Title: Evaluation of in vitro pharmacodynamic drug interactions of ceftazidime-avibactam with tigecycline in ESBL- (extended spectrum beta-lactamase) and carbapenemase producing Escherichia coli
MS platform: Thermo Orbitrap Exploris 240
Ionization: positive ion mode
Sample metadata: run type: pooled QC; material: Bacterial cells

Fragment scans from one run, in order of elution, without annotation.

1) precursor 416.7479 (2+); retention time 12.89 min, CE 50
mz=99.4083 int=141
mz=128.1076 int=285
mz=128.2784 int=204
mz=129.1024 int=318
mz=130.9232 int=151
mz=173.1286 int=999
mz=209.9823 int=145
mz=228.3616 int=203
mz=228.4205 int=783
mz=230.4683 int=172
mz=241.1292 int=256
mz=262.1453 int=170
mz=486.2666 int=323

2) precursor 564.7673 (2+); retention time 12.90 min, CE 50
mz=127.0874 int=268
mz=139.5070 int=165
mz=179.9687 int=204
mz=187.1087 int=311
mz=228.3648 int=191
mz=228.4157 int=999
mz=275.1856 int=197
mz=609.2720 int=168
mz=684.4932 int=166
mz=684.6475 int=185
mz=698.2669 int=177
mz=743.4125 int=190
mz=779.0809 int=180
mz=936.4321 int=180

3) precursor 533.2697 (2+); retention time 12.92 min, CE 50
mz=129.1022 int=289
mz=130.0852 int=180
mz=187.1090 int=198
mz=228.4227 int=999
mz=336.8363 int=172
mz=612.3132 int=231

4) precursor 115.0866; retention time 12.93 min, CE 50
mz=70.0651 int=999
mz=115.0865 int=90

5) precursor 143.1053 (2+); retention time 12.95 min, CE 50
mz=55.0543 int=332
mz=65.0605 int=172
mz=70.0651 int=801
mz=78.5658 int=262
mz=84.0811 int=180
mz=92.5630 int=726
mz=98.0602 int=183
mz=98.0964 int=176
mz=106.5611 int=209
mz=112.0875 int=461
mz=120.0729 int=163
mz=128.0874 int=150
mz=134.5919 int=268
mz=228.3953 int=335
mz=228.4272 int=999
mz=229.6839 int=145
mz=241.1422 int=138

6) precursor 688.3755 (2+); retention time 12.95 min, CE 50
mz=143.0816 int=111
mz=228.4174 int=999
mz=266.9742 int=63
mz=357.3537 int=71
mz=369.2053 int=64
mz=387.4682 int=69
mz=603.3243 int=185
mz=688.3807 int=74

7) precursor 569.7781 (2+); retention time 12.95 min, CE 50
mz=127.0869 int=315
mz=138.3215 int=200
mz=152.9389 int=208
mz=155.2671 int=259
mz=185.0160 int=212
mz=228.4076 int=999
mz=228.4639 int=415
mz=505.7524 int=216
mz=520.3406 int=198
mz=684.3287 int=221

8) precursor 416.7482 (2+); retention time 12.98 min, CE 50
mz=173.1283 int=924
mz=228.4029 int=845
mz=228.4263 int=999
mz=240.1762 int=602
mz=413.0200 int=692

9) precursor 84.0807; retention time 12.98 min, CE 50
mz=45.4504 int=32
mz=56.0494 int=238
mz=84.0807 int=999

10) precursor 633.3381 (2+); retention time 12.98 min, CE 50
mz=185.2005 int=184
mz=204.6339 int=169
mz=228.4236 int=999
mz=405.2216 int=224
mz=531.7073 int=193

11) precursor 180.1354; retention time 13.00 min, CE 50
mz=60.0559 int=61
mz=61.0590 int=472
mz=73.0751 int=999
mz=74.0785 int=659
mz=120.0842 int=191
mz=121.0875 int=76
mz=127.9211 int=46
mz=134.1107 int=110
mz=180.1357 int=145

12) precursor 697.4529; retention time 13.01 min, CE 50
mz=116.9850 int=207
mz=175.1193 int=392
mz=203.0834 int=198
mz=228.3985 int=326
mz=228.4285 int=999
mz=264.6966 int=191

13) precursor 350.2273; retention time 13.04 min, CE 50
mz=60.0557 int=232
mz=66.0164 int=260
mz=70.0652 int=999
mz=175.1194 int=672
mz=176.1226 int=402
mz=285.1070 int=233

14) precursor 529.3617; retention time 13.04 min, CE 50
mz=64.1244 int=216
mz=68.7673 int=229
mz=114.5319 int=215
mz=228.4033 int=999
mz=228.4347 int=634

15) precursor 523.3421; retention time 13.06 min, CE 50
mz=70.0653 int=404
mz=130.0977 int=175
mz=175.1194 int=999
mz=356.7536 int=151

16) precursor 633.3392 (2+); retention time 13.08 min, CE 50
mz=138.2752 int=121
mz=165.0083 int=118
mz=228.4177 int=999
mz=232.0365 int=127
mz=405.2276 int=360
mz=476.0555 int=123
mz=766.9102 int=150
mz=819.1368 int=121

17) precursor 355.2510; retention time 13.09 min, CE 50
mz=50.0401 int=999
mz=70.0650 int=939
mz=231.9094 int=998

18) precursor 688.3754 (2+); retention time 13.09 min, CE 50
mz=201.4422 int=249
mz=225.4815 int=223
mz=228.3848 int=999
mz=228.4353 int=867
mz=228.4504 int=788
mz=228.4904 int=240
mz=277.7481 int=253
mz=403.2987 int=230
mz=603.3228 int=647
mz=688.3778 int=287
mz=992.6533 int=308
mz=1082.1946 int=310
mz=1104.7909 int=259

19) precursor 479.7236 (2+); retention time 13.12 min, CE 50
mz=106.0502 int=182
mz=127.9318 int=167
mz=228.4177 int=999
mz=248.3065 int=149
mz=274.6495 int=217
mz=292.0937 int=185

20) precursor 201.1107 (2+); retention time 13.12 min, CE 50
mz=60.0557 int=43
mz=70.0651 int=999
mz=84.0445 int=133
mz=116.0707 int=58
mz=175.1203 int=69
mz=228.4238 int=126
mz=304.1611 int=90

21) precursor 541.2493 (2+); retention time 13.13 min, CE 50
mz=138.5129 int=70
mz=191.0199 int=83
mz=228.4065 int=999
mz=228.4385 int=273
mz=534.2327 int=78
mz=628.2647 int=103

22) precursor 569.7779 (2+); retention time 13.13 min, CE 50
mz=127.0871 int=523
mz=129.1033 int=364
mz=228.3856 int=999
mz=228.4385 int=542
mz=228.4502 int=542
mz=228.4965 int=404
mz=232.8235 int=323
mz=310.0198 int=259
mz=348.4688 int=275
mz=372.4736 int=287
mz=390.7362 int=270
mz=895.4427 int=344

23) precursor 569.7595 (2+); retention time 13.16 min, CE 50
mz=127.0871 int=927
mz=129.1021 int=640
mz=155.0823 int=837
mz=171.0764 int=843
mz=228.4029 int=999
mz=228.4323 int=872
mz=244.1280 int=522
mz=258.6754 int=459
mz=325.5045 int=426
mz=372.2245 int=884
mz=457.2228 int=530
mz=572.4998 int=532
mz=628.2770 int=680
mz=642.8078 int=512
mz=913.4302 int=816

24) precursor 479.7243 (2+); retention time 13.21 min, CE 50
mz=100.4820 int=224
mz=103.1502 int=207
mz=106.0494 int=243
mz=134.4943 int=268
mz=195.6342 int=196
mz=228.4043 int=999
mz=228.4354 int=497
mz=267.1487 int=247
mz=274.6526 int=414

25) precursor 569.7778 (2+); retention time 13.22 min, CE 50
mz=143.0816 int=186
mz=147.1120 int=159
mz=155.0814 int=251
mz=171.0768 int=272
mz=226.1199 int=138
mz=228.4174 int=999
mz=372.2251 int=285
mz=507.6408 int=128
mz=728.7164 int=137
mz=741.0817 int=139
mz=749.0151 int=136
mz=755.0186 int=140
mz=930.0037 int=132

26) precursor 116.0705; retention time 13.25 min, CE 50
mz=70.0651 int=999
mz=116.0706 int=199

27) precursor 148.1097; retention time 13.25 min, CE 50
mz=84.0807 int=293
mz=85.0840 int=999
mz=131.0898 int=211

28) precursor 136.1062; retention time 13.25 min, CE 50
mz=89.0975 int=999
mz=136.1063 int=219

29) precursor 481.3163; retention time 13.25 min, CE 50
mz=60.5344 int=139
mz=63.8536 int=123
mz=135.3851 int=155
mz=172.5877 int=155
mz=186.3871 int=155
mz=206.2613 int=160
mz=228.4180 int=999

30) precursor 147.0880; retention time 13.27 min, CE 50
mz=84.0807 int=999
mz=130.0863 int=205
